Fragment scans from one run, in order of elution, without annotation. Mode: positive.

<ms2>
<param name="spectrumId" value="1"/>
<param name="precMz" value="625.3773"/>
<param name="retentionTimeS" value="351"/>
<masses>124.9842 125.0599 127.0330 167.9285 171.0665 185.0824 187.1106 218.9489 230.1173 233.1526 235.9356 242.0772 243.1158 252.2052 260.1148 264.9036 271.1435 286.9312 314.2122 327.0202 340.0971 342.1536 376.1987 391.2043 394.2651 401.1757 403.1835 407.1779 460.8281 485.3945 548.7082 553.2870 568.0424 581.6953 622.4407 622.9858</masses>
<heights>66 61 64 69 79 74 89 63 64 69 60 61 66 73 63 64 68 63 60 63 69 66 73 68 61 60 63 71 94 100 64 60 63 69 79 68</heights>
</ms2>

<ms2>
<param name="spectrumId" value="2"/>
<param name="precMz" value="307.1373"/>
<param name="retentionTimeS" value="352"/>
<masses>49.0071 72.0536 92.0582 96.9375 104.9375 125.0287 125.9898 133.9811 134.9499 136.9416 137.9520 143.8630 147.1160 152.9645 157.0882 161.9954 168.9437 188.9309 191.0131 201.0078 205.1517 212.2362 213.0079 222.0462 234.1261 238.8765 244.1160 245.9012 246.1260 247.8088 260.9243 273.2286 274.0121 287.0897 292.1161</masses>
<heights>31 36 34 51 40 36 28 25 100 39 40 32 38 32 39 50 23 28 44 33 30 30 43 36 23 40 31 57 16 36 32 31 26 28 19</heights>
</ms2>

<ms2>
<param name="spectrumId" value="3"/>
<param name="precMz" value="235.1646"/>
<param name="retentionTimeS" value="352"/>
<masses>89.1238 104.9530 109.9539 119.1354 123.0404 127.0599 133.0703 135.0831 146.0918 164.1431 166.1484 178.1542 179.1050 181.1072 189.0595 192.9325 194.0870 194.9115 223.1479</masses>
<heights>41 19 40 46 38 49 40 58 30 38 51 41 100 20 60 50 9 38 43</heights>
</ms2>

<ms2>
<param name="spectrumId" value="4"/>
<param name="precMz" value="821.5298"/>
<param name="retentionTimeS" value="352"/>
<masses>163.9417 307.1399 369.2119 408.2793 458.8305 531.9190 537.3942 538.3972 539.3934 540.3892</masses>
<heights>3 3 3 3 3 4 100 40 15 5</heights>
</ms2>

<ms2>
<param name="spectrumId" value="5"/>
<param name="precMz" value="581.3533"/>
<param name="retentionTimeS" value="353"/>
<masses>116.9879 132.9900 160.0783 162.0790 215.0890 219.0137 226.0832 239.1165 241.9595 242.9575 243.1219 245.0997 264.8905 276.8860 287.0256 295.0353 295.0866 297.2517 298.1306 300.1168 301.1245 301.1487 308.1503 316.1756 325.2050 326.9157 348.1661 375.9438 382.8951 386.1072 417.0323 420.4373 422.8813 507.0026 525.2700 581.3617</masses>
<heights>12 10 14 12 10 10 9 11 9 12 11 10 13 10 12 11 14 16 9 9 12 10 10 12 14 12 9 13 9 9 10 13 11 11 10 100</heights>
</ms2>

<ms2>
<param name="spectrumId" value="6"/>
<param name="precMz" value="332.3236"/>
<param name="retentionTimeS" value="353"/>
<masses>62.9138 88.0915 91.0539 92.0525 93.0328 104.0638 119.0789 121.1052 126.9523 127.0192 134.9643 149.0925 155.0839 160.1317 162.9493 170.9676 176.0854 187.0126 196.1026 198.0921 208.1444 209.1478 210.1276 213.0750 219.0389 219.1168 220.0491 221.0419 230.1806 240.2698 241.2727 283.1106 289.9464 330.3290</masses>
<heights>33 61 56 39 56 33 46 96 60 46 41 22 56 7 41 40 38 54 38 38 62 31 49 44 100 56 44 30 32 77 40 32 19 48</heights>
</ms2>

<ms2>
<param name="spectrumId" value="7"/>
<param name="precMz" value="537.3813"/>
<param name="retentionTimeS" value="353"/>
<masses>84.8912 95.0848 111.0398 127.0322 128.0221 143.0193 156.0721 161.9170 162.9088 188.0675 189.9556 199.0992 223.8741 250.1874 252.1232 253.0975 255.1535 256.8828 262.9216 263.1655 287.1427 288.1971 292.8516 303.1555 303.9114 308.9844 342.9605 369.2090 370.8021 384.8881 405.1643 423.9382 465.2353 494.4434 531.9652 535.0684</masses>
<heights>53 61 50 86 85 100 56 50 48 56 48 70 50 92 48 70 59 53 51 67 58 51 59 74 70 55 67 53 51 62 56 64 70 53 50 65</heights>
</ms2>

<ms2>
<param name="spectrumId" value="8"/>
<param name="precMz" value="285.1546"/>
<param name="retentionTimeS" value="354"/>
<masses>95.0479 116.0576 117.0784 128.0896 132.0964 134.0088 145.1144 147.1154 173.0371 174.0367 175.0464 184.1116 185.1211 198.1255 199.1418 212.1341 226.1581 227.1230 228.9685 229.1070 252.1390 268.1824 274.9158 283.2146</masses>
<heights>21 20 24 15 18 18 20 36 100 18 16 40 62 25 26 38 37 26 16 22 16 17 26 16</heights>
</ms2>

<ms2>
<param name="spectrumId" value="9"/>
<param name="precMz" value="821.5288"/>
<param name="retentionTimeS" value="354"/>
<masses>158.9723 164.9244 180.0241 226.9640 288.8462 307.1455 309.1804 343.0084 381.9768 385.2006 406.1665 407.8410 407.9696 417.1058 422.8202 433.8514 435.1542 437.1993 438.4612 462.5218 477.2988 490.1906 524.7960 529.3930 536.9900 537.3902 538.3987 538.4701 539.4097 542.4741 546.7939 555.5740 604.0702 616.0060 763.4584 786.6976</masses>
<heights>7 7 8 11 7 8 8 11 7 9 7 9 7 7 7 7 9 10 7 7 7 7 8 9 9 100 34 7 11 9 7 9 7 7 9 8</heights>
</ms2>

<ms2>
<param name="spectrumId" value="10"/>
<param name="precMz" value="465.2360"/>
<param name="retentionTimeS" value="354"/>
<masses>128.8906 133.0704 147.0823 155.9627 159.0577 173.1215 199.0964 224.1601 237.1356 253.0089 253.8327 254.0166 254.0705 257.7928 275.1667 308.7675 321.7722 321.8252 330.0399 339.8749 353.1465 355.2283 369.0564 375.2999 385.1576 392.2484 392.3430 419.1489 421.2256 423.1518 463.2669</masses>
<heights>64 57 57 79 32 86 73 95 79 23 43 52 18 54 50 20 54 66 64 52 68 88 82 66 32 68 50 88 61 52 100</heights>
</ms2>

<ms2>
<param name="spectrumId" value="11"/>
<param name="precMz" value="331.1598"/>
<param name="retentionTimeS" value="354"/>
<masses>49.0601 91.0546 109.0292 109.0459 109.0644 109.8684 111.0104 120.0780 121.0629 121.1009 122.0643 127.0144 128.0716 134.0134 161.1303 163.1095 164.9142 170.7986 187.0165 202.0901 210.9855 217.7461 218.9852 219.0392 219.0786 238.2096 239.0243 240.2683 246.1230 275.1072 275.1370 293.3047 305.3705 313.1583 324.8356 329.1582</masses>
<heights>13 13 12 13 18 18 18 14 29 14 20 33 17 18 16 16 14 18 25 13 20 12 14 100 11 13 13 16 12 18 14 14 17 11 17 11</heights>
</ms2>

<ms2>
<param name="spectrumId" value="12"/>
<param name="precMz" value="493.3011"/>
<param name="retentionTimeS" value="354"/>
<masses>84.9866 111.0440 112.0488 123.1310 149.0149 152.9720 156.0721 164.9628 171.0666 186.0829 230.1536 243.1230 244.1255 246.1011 247.1733 255.8503 255.9681 259.1266 284.9020 293.2298 337.0225 337.1468 338.0610 351.1325 363.8556 365.1286 369.1520 372.2484 380.0149 403.8313 421.1643 421.2215 436.0432 451.2776 465.0508 491.3414</masses>
<heights>67 100 74 65 53 83 93 60 69 71 59 100 57 50 57 47 83 83 91 64 72 95 60 53 60 71 59 57 91 60 55 55 64 53 50 57</heights>
</ms2>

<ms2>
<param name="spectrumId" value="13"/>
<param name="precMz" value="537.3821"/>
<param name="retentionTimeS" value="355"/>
<masses>112.0489 123.1222 141.9171 164.0719 166.0332 189.1939 212.0336 213.2526 218.9757 232.9371 243.9361 253.0059 265.0756 273.8248 299.1594 305.1656 307.1262 316.8855 353.1422 357.0165 361.9412 362.3881 369.2037 369.9329 371.1551 380.8343 402.1855 405.0645 442.1118 472.1949 506.6718 507.5009 521.4369 529.9615 535.3129 535.4096</masses>
<heights>84 69 59 69 66 61 62 67 75 73 72 73 81 75 66 67 64 55 56 61 86 58 100 58 56 75 62 70 67 70 62 56 64 62 70 56</heights>
</ms2>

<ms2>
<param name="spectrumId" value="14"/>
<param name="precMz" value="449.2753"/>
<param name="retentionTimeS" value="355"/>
<masses>110.0981 144.9659 150.0835 188.0568 190.1314 204.8556 240.9702 243.9454 250.1867 266.0876 267.1634 268.9230 285.1744 305.9484 314.1844 337.1640 338.1691 341.2269 358.1155 359.2049 366.2670 369.1332 383.1606 386.1781 400.2001 401.1005 409.1850 430.7316 447.2659</masses>
<heights>83 83 87 49 59 60 68 87 75 47 53 26 92 75 57 75 92 74 64 100 51 60 74 74 38 64 96 13 43</heights>
</ms2>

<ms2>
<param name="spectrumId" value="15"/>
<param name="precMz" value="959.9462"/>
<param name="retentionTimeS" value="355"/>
<masses>97.0631 226.9402 275.8938 285.1038 287.0159 343.1193 357.0767 401.9420 408.2032 418.1271 441.1957 447.3333 457.9270 470.2247 483.0826 494.2182 537.3944 538.3904 538.4199 540.4368 541.1078 553.4139 565.3282 570.3557 587.7024 619.7320 622.8128 652.0623 685.3085 704.9605 725.6890 798.1224 845.9790 946.9989 956.5226 956.6213</masses>
<heights>33 34 54 28 37 36 42 34 41 40 41 45 29 24 33 35 100 33 38 33 39 39 37 39 26 38 54 34 42 36 28 47 38 29 30 32</heights>
</ms2>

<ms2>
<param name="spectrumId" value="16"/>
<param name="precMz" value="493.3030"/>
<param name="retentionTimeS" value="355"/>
<masses>94.0783 109.9770 154.9677 177.1040 187.0700 213.0579 216.8661 244.0977 261.0340 286.8878 300.1448 304.0991 309.8705 323.2343 329.2235 332.8629 341.2048 343.8275 356.8360 365.1479 366.7738 367.9525 378.7940 380.0579 380.8149 388.7993 395.1475 396.8506 415.2465 437.1802 456.8253 472.4371 474.4769 475.3444 489.8694 490.2175</masses>
<heights>58 70 81 84 100 80 48 48 62 80 52 67 52 67 67 75 59 67 56 52 52 87 42 80 42 42 81 50 72 73 41 47 48 50 44 59</heights>
</ms2>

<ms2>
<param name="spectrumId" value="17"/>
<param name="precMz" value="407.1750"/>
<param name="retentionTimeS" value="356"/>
<masses>70.8809 105.0694 130.8891 133.0651 136.1185 146.0944 150.0372 161.0066 171.0616 171.1084 195.0730 205.1520 209.0790 210.1279 220.1347 220.1589 222.1326 224.1305 229.0379 233.1620 250.1804 254.0390 258.0775 261.0308 261.3170 276.1649 293.1414 307.1541 319.1831 319.3314 345.2388 356.1032 367.0254 385.1853 387.0939 405.2584</masses>
<heights>29 42 43 100 33 37 60 38 54 36 48 22 21 44 48 29 43 21 31 37 24 35 43 34 33 51 38 34 32 22 28 37 34 42 44 96</heights>
</ms2>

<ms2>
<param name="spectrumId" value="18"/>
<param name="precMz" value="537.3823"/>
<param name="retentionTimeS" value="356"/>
<masses>134.9993 171.0720 173.9899 185.9474 186.0995 205.1891 238.9508 283.7746 303.1385 306.0007 310.2596 328.8445 342.3383 354.3477 361.2222 365.0111 368.3116 369.2045 370.2125 370.7949 376.8558 397.6957 408.7544 414.8290 420.9116 441.9989 443.1588 449.1581 451.7602 451.8533 457.3460 459.0446 466.2238 473.2293 495.3872 509.9297</masses>
<heights>42 47 51 58 76 34 40 31 41 44 47 49 49 40 35 68 45 100 53 56 31 53 38 50 40 55 38 41 44 44 46 50 36 47 47 32</heights>
</ms2>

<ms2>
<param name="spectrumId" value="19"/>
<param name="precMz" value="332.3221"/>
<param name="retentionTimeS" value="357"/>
<masses>91.0547 123.1134 146.0579 174.9677 200.7599 202.0932 207.1324 214.1255 218.9051 229.1401 231.1544 240.2745 241.2668 243.1580 244.1320 244.1695 245.1741 245.8548 256.1656 257.1799 258.1494 258.1844 264.2112 266.9163 270.1822 271.1924 272.1974 286.2137 287.2202 296.2028 314.2087 315.2141 315.2509 316.1739 330.3224 332.3186</masses>
<heights>8 7 7 7 8 7 9 8 7 8 6 7 7 7 7 13 10 8 13 8 19 9 7 8 16 24 7 44 11 7 100 29 8 7 6 10</heights>
</ms2>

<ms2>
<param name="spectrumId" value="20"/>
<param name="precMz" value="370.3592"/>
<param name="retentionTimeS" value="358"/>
<masses>79.9817 86.9818 95.0849 96.0968 100.1121 105.0612 119.8470 142.1590 143.1589 146.1169 188.9230 202.1816 203.1811 210.1164 214.9097 246.9233 250.8577 268.8708 311.1402 324.3306</masses>
<heights>3 4 3 4 46 3 4 100 14 5 3 7 9 3 4 4 4 4 3 3</heights>
</ms2>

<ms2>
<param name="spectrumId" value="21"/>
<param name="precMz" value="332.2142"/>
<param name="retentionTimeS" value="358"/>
<masses>90.0433 91.0604 117.0290 133.0751 146.0563 171.0772 171.1215 174.0928 175.1230 192.0985 200.1033 202.0796 202.1308 229.1423 230.1541 232.2148 236.2907 240.2671 242.1519 243.8553 244.1673 246.9921 256.1786 257.1798 258.1451 258.1857 270.1829 271.1930 286.2166 287.2220 314.1351 314.2126 315.2124 316.2131 330.3115 332.2140</masses>
<heights>9 11 12 11 11 9 8 11 10 10 9 12 11 17 17 9 10 9 9 10 22 9 10 9 34 10 14 22 59 35 11 100 29 9 9 19</heights>
</ms2>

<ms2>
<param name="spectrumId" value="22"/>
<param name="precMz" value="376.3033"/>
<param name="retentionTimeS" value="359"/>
<masses>102.0921 121.0986 123.1162 125.1157 129.1162 140.1420 143.0813 166.0871 167.0324 188.9094 198.1345 202.1044 217.1652 246.1264 248.0004 251.0847 253.1041 277.1813 279.0767 285.2047 291.0868 295.2034 299.1354 302.1888 303.1974 309.9231 311.2937 312.2787 312.3139 312.3385 318.1340 326.3407 333.1354 354.3365 368.3527 369.3565</masses>
<heights>100 14 34 18 22 14 20 14 18 15 18 15 14 17 18 14 19 15 16 23 20 15 17 19 16 17 45 22 17 14 16 15 16 18 60 36</heights>
</ms2>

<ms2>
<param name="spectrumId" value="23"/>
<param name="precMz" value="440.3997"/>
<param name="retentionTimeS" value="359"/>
<masses>57.9421 97.0968 102.0912 103.0951 103.1127 123.0648 123.1168 124.1269 125.0884 128.1086 142.9932 186.0717 187.1334 188.9969 191.8754 201.9573 208.1562 212.8516 239.2348 247.2110 256.8798 278.1065 282.3513 283.0039 283.2634 284.2639 285.2633 300.2887 301.2918 311.1120 340.3202 341.3208 342.3248 384.3412 411.4104</masses>
<heights>4 3 26 8 4 3 9 3 3 5 3 3 3 3 3 3 3 3 5 3 3 4 4 5 100 24 3 11 7 3 95 28 5 4 3</heights>
</ms2>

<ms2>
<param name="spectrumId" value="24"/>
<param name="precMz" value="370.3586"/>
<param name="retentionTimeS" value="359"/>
<masses>88.0823 93.1194 99.0260 100.1117 101.1153 102.1178 129.0579 129.1167 142.1593 143.1632 146.1161 182.0676 202.1788 203.1868 229.1886 231.9024 242.2913 251.1383</masses>
<heights>3 4 4 23 9 3 3 3 100 10 6 4 26 4 3 3 3 6</heights>
</ms2>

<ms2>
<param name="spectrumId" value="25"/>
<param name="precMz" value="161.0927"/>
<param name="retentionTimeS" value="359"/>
<masses>45.0122 49.0365 58.9357 63.0197 76.0354 91.0549 103.0547 105.0689 107.0474 114.0955 115.0564 116.0298 116.0573 117.0706 117.1194 118.8641 119.9080 121.0671 127.0557 128.0628 128.8613 129.0444 129.0697 130.9825 131.0487 132.0474 132.0759 133.1027 145.0670 146.0707 146.0972 147.0752 155.0596 159.0829</masses>
<heights>15 23 12 17 21 20 63 46 18 24 17 15 24 52 8 11 24 37 25 34 24 17 17 21 100 16 24 39 41 40 14 11 18 16</heights>
</ms2>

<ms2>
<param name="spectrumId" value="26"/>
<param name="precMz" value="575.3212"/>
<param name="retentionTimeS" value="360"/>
<masses>96.8769 122.0952 149.0174 161.0975 169.8843 170.9314 186.9475 228.0089 236.1224 258.8455 259.1626 262.0254 274.1608 277.1836 289.2220 290.1604 294.2534 295.0768 297.2381 297.9729 299.0355 299.1599 299.8440 300.1606 315.1553 316.2799 321.1301 334.1241 335.1035 358.1305 365.0642 371.1781 400.8534 409.1406 489.4157 518.8313</masses>
<heights>10 12 16 13 12 12 15 10 10 13 16 14 14 36 12 10 10 13 14 15 11 100 10 23 10 12 13 12 9 17 13 11 11 14 11 11</heights>
</ms2>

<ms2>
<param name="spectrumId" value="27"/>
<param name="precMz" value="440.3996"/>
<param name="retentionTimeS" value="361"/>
<masses>71.9439 76.9912 102.0913 103.0916 105.0673 123.1200 142.9979 174.8017 197.1802 218.8608 240.2407 243.1719 244.9969 256.2135 265.8051 277.1713 281.7563 283.1913 283.2623 284.1870 284.2646 286.9450 300.2806 326.1716 326.3043 335.1436 337.1762 337.2200 340.3199 341.2452 341.3212 365.1478 367.1282 375.0225 389.1760 438.7616</masses>
<heights>13 12 32 15 16 12 13 12 15 13 12 13 13 14 12 12 14 12 100 20 36 16 19 15 12 12 12 15 91 12 26 12 14 13 13 15</heights>
</ms2>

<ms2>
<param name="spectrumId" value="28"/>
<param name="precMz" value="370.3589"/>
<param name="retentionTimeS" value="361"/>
<masses>78.0479 100.1166 107.0824 117.0677 117.8680 123.1182 123.1465 142.1575 144.0519 152.0724 153.0728 160.0962 161.1026 188.9804 197.0516 197.8291 202.1804 203.1839 212.1437 214.0409 215.1401 238.0838 271.8849 284.9189 322.2331 324.3302 326.3226 332.9209 340.3229 341.2452 341.3187 368.3343 370.3606</masses>
<heights>13 40 17 20 17 18 14 100 9 15 21 15 23 14 21 16 11 19 10 11 13 16 9 11 19 14 11 14 14 14 14 17 19</heights>
</ms2>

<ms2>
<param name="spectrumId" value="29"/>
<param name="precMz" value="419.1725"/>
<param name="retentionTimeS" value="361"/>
<masses>66.9064 110.0960 136.0767 136.1301 144.0614 163.1198 176.1516 188.0867 188.1058 189.1008 191.0656 207.0721 209.7645 215.1401 241.0721 258.1797 264.0169 264.1690 268.1698 270.1745 271.1011 283.2684 284.2709 285.1074 286.1196 295.3434 299.8341 305.0994 321.1407 345.3201 351.1700 370.0247 382.0276 402.8043 416.7443</masses>
<heights>30 34 39 46 34 31 24 33 30 50 29 37 29 39 35 33 24 15 34 31 37 42 42 100 22 15 35 32 25 14 27 10 19 24 28</heights>
</ms2>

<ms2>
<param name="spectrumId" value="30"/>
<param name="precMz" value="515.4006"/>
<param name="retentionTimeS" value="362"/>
<masses>89.0034 105.0060 115.0192 122.0973 128.1054 133.0313 133.0841 143.0149 161.0238 166.0176 175.0859 191.9634 221.1189 227.0839 233.1161 253.9531 261.0851 274.9751 277.0981 284.0223 299.7963 310.8379 312.3627 323.2411 324.2188 345.8933 346.0006 368.3302 396.8501 399.1531 407.2783 415.8708 449.2375 452.4493 459.2827 513.3640</masses>
<heights>25 19 44 21 21 25 23 100 17 19 16 17 22 20 21 18 19 23 17 23 17 16 23 17 20 18 17 17 18 17 19 19 18 16 16 23</heights>
</ms2>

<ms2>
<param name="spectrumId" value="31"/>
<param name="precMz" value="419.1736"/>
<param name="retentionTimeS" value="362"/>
<masses>52.0257 126.9478 146.0846 148.0784 150.0834 192.9878 202.1070 205.0149 239.1350 256.1368 256.9402 259.8099 260.1116 268.9619 279.2260 280.9447 283.2614 285.1035 285.1270 286.1059 286.2607 297.1588 298.8940 326.2971 326.8259 331.2015 344.2184 350.3161 352.0206 366.3465 373.8051 391.1886 395.1351 413.2569 417.3048 419.1798</masses>
<heights>44 39 37 21 20 25 38 27 34 31 35 46 30 31 25 35 18 38 41 32 31 31 22 39 21 33 31 19 36 24 38 32 27 21 34 100</heights>
</ms2>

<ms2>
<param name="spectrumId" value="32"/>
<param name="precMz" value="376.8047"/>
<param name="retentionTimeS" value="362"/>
<masses>50.0099 95.0848 102.0923 123.1146 124.1192 140.1394 167.8512 168.0601 182.8875 183.1621 201.1546 202.1042 209.1248 228.0988 228.1800 246.2635 274.0320 292.9741 295.1824 300.8241 302.1975 311.2899 312.2994 313.3026 317.1580 326.3475 333.1822 341.2375 368.3533 369.3421 370.3651 375.2303</masses>
<heights>10 18 100 38 28 19 11 13 19 17 15 10 19 13 16 11 16 13 17 15 33 54 16 13 5 11 7 14 47 17 14 8</heights>
</ms2>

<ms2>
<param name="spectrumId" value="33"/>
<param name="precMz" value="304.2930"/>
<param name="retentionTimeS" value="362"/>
<masses>91.0508 106.0631 112.9227 145.0640 157.1381 189.0486 196.9397 204.1466 211.7552 212.2323 218.1604 218.1897 233.9039 245.8981 253.8992 270.0336 275.1071 304.2966</masses>
<heights>40 47 52 54 43 39 38 47 37 100 27 79 41 42 25 53 44 42</heights>
</ms2>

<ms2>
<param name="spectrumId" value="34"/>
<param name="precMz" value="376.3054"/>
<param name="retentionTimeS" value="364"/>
<masses>102.0931 104.0597 105.0631 121.1008 122.0599 123.1152 132.9624 138.1227 184.1601 185.0092 190.9223 195.1060 202.1069 216.1044 230.1444 231.0874 249.2553 264.9456 295.1960 302.1895 305.9305 307.8867 309.1207 309.2817 311.2899 312.2959 322.8833 327.1137 330.1659 333.3274 335.1832 347.2456 354.3396 368.3415 371.3501 374.3016</masses>
<heights>37 51 33 37 38 56 28 53 32 28 37 43 76 36 37 25 30 38 28 27 34 34 32 33 100 23 46 39 38 38 27 25 20 39 28 45</heights>
</ms2>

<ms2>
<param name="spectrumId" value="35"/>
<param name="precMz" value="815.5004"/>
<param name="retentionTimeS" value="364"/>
<masses>184.8901 200.1030 216.0839 302.0958 314.1874 331.1470 337.1904 371.1737 375.1955 417.7724 444.4159 486.9216 487.4488 526.7764 537.3905 538.3853 542.8261 552.3087 561.1187 578.8712 629.3608 648.0422 661.8613 665.7638 687.3932 695.2483 721.9449 731.3233 736.3316 747.1791 749.8201 760.2990 797.9581 809.3954 810.6360 813.5377</masses>
<heights>44 56 41 40 41 43 37 45 48 32 31 41 33 39 78 100 38 45 39 31 42 56 33 38 33 35 39 34 43 39 33 34 44 44 46 36</heights>
</ms2>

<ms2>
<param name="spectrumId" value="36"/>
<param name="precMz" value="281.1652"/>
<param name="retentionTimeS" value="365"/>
<masses>102.9966 110.9727 121.0264 123.0779 134.9875 136.8671 148.1560 149.0237 150.0273 168.0318 170.0918 172.1199 184.1062 189.0815 204.1381 210.0963 221.9247 224.1482 236.1007 237.1233 239.0612 252.2938</masses>
<heights>31 37 41 49 44 5 52 100 38 44 41 43 41 55 37 52 51 41 37 33 29 29</heights>
</ms2>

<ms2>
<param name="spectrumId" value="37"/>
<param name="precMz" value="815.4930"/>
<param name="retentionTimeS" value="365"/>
<masses>174.1049 183.8173 201.8666 207.0548 215.0787 230.1053 282.1671 301.1384 310.2242 314.1841 330.1917 331.1762 344.1700 347.1679 420.1273 435.2122 498.8346 509.8616 537.3988 538.3931 539.4233 540.9545 553.3665 559.3381 613.0850 617.3652 622.3155 630.6500 686.4963 697.6806 761.0844 763.2328 773.5168 810.8234 813.5419 813.5915</masses>
<heights>26 31 26 42 26 32 29 28 35 27 31 26 26 26 28 26 31 26 100 39 28 24 26 26 29 24 29 25 26 24 26 26 26 25 36 27</heights>
</ms2>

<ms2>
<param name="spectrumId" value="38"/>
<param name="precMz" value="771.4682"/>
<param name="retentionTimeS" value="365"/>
<masses>165.0088 171.0666 181.2037 191.9220 196.8811 214.9503 216.1161 229.1040 246.1230 284.1935 286.7762 331.1700 367.1356 386.1738 387.9202 388.2143 415.2217 419.2099 421.3521 443.4096 445.2766 463.2551 485.2718 494.7931 507.2628 537.3840 537.6635 538.4022 625.0693 639.5986 676.0025 685.3805 686.3855 699.4219 706.6677 764.7347</masses>
<heights>67 43 46 75 75 46 66 60 69 52 46 67 58 57 57 70 58 51 64 52 46 70 58 49 63 100 57 55 63 46 51 51 48 64 49 45</heights>
</ms2>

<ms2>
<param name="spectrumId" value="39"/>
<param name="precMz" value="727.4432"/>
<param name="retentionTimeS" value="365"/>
<masses>133.0842 156.0671 195.9773 208.0670 215.1283 244.1255 256.1464 259.0982 276.1150 301.1276 315.1727 330.9263 347.9211 348.1736 351.1809 358.2055 400.9167 402.0813 405.3606 412.0925 431.8844 436.2384 463.2625 471.1656 487.1810 515.3277 532.6034 537.3928 538.0236 568.8445 579.0055 588.2906 641.3539 664.7169 685.4432 699.1639</masses>
<heights>70 56 88 81 63 85 64 66 75 68 76 70 66 63 78 85 78 63 63 64 80 63 56 100 70 71 78 71 83 76 61 71 78 80 56 58</heights>
</ms2>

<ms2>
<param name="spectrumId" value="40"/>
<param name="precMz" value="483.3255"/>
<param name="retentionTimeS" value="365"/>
<masses>121.0614 126.0792 146.0894 147.0871 153.0311 158.8820 163.1146 169.0602 170.9234 175.0385 194.0982 196.1166 201.0925 201.8609 207.1006 207.2496 209.0759 218.0869 222.1086 225.1117 229.8578 237.1373 238.0375 238.1409 240.0038 249.0512 249.1957 250.8889 296.8296 313.1653 337.2417 340.9214 377.0563 404.2714 410.8329 433.2007</masses>
<heights>12 17 17 11 13 12 11 11 9 13 11 12 11 14 12 8 14 10 12 11 13 100 15 29 10 10 16 11 12 11 13 10 18 10 9 14</heights>
</ms2>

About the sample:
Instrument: maXis
This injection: dose: 10 µM; extract: methanol; run type: standard
Dataset: NIH Pharmacologically Active Library
